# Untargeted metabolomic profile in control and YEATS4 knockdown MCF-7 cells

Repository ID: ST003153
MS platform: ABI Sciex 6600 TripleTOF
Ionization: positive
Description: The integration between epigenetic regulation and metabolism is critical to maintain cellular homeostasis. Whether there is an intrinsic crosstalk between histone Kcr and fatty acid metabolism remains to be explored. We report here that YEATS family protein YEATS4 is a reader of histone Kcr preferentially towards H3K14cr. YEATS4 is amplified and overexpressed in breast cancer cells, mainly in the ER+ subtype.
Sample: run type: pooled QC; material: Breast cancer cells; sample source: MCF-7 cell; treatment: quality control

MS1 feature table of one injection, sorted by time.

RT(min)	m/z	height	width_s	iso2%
6.46	1060.271	3.3e3	3	-
6.46	393.178	3.1e3	3	-
6.46	427.156	1.8e3	9	-
6.46	502.280	1.5e3	3	-
6.47	222.901	5.3e3	24	-
6.47	219.106	5.1e3	5	-
6.47	1059.938	3.9e3	3	-
6.47	1060.606	2.1e3	3	-
6.47	1083.953	2.1e3	4	-
6.47	1083.291	1.7e3	3	-
6.48	280.103	9.6e3	20	-
6.48	387.203	5.9e3	4	-
6.48	385.145	4.4e3	11	-
6.48	380.224	4.2e3	4	-
6.48	759.442	4.2e3	4	-
6.48	807.435	3.3e3	6	-
6.48	187.077	3.3e3	3	-
6.48	784.492	3.0e3	4	-
6.48	545.351	2.9e3	9	-
6.48	362.099	2.8e3	10	-
6.48	175.125	2.7e3	23	-
6.48	389.182	2.1e3	3	-
6.48	563.307	2.0e3	4	-
6.48	538.285	1.8e3	3	-
6.48	889.029	1.6e3	6	-
6.49	214.067	2.3e3	11	-
6.49	888.779	1.6e3	6	-
6.51	227.111	8.6e3	4	-
6.51	131.966	2.8e3	24	-
6.51	862.501	1.8e3	4	-
6.52	285.130	7.8e3	4	-
6.52	256.104	7.4e3	7	-
6.52	495.203	5.7e3	3	-
6.52	551.266	5.0e3	4	-
6.52	261.154	4.7e3	2	-
6.52	529.285	3.4e3	4	-
6.52	473.218	3.3e3	3	-
6.52	235.101	2.8e3	3	-
6.52	474.277	2.7e3	11	-
6.52	62.930	2.7e3	25	-
6.52	270.155	2.3e3	12	-
6.52	937.479	2.2e3	4	-
6.52	419.132	2.0e3	3	-
6.52	178.065	1.7e3	19	-
6.52	381.092	1.6e3	6	-
6.52	267.107	1.5e3	5	-
6.53	235.921	4.5e3	22	-
6.53	323.078	1.5e3	4	-
6.54	516.208	1.5e3	3	-
6.55	276.128	1.2e4	5	-
6.55	399.203	1.0e4	4	-
6.55	536.134	4.0e3	4	-
6.55	634.356	3.6e3	9	-
6.55	260.063	3.5e3	4	-
6.55	241.139	2.5e3	5	-
6.55	558.117	1.9e3	4	-
6.55	638.281	1.9e3	4	-
6.56	316.162	1.0e4	4	-
6.56	98.978	7.2e3	27	-
6.56	622.307	6.3e3	4	8
6.56	249.117	5.7e3	4	-
6.56	600.325	4.1e3	3	-
6.56	298.112	3.6e3	5	-
6.56	1181.074	2.0e3	3	-
6.56	445.173	2.0e3	3	-
6.56	582.275	1.9e3	4	-
6.57	417.224	7.2e3	3	-
6.57	472.297	4.2e3	3	-
6.57	236.651	4.0e3	4	-
6.57	412.714	2.8e3	5	-
6.57	824.426	1.7e3	4	-
6.57	262.113	1.7e3	3	-
6.57	560.296	1.5e3	4	-
6.59	345.097	9.5e3	9	-
6.59	373.093	5.9e3	3	-
6.59	204.094	5.4e3	5	-
6.59	359.170	5.3e3	4	-
6.59	444.263	4.3e3	4	-
6.59	342.179	3.3e3	6	-
6.59	361.070	3.3e3	9	-
6.59	355.106	3.1e3	7	-
6.59	488.262	2.6e3	7	-
6.59	548.297	2.5e3	4	-
6.59	222.062	2.5e3	4	-
6.59	1095.588	2.3e3	6	-
6.59	186.082	2.2e3	5	-
6.59	389.069	2.2e3	4	-
6.59	435.101	2.1e3	3	-
6.59	374.226	2.0e3	3	-
6.59	343.222	1.8e3	7	-
6.59	353.106	1.8e3	4	-
6.59	451.079	1.7e3	3	-
6.59	271.114	1.6e3	10	-
6.59	699.394	1.6e3	3	-
6.59	559.292	1.5e3	3	-
6.60	387.169	5.2e3	3	-
6.60	363.165	5.0e3	3	-
6.60	355.948	1.8e3	25	-
6.61	332.088	1.1e4	10	-
6.61	419.206	8.3e3	4	-
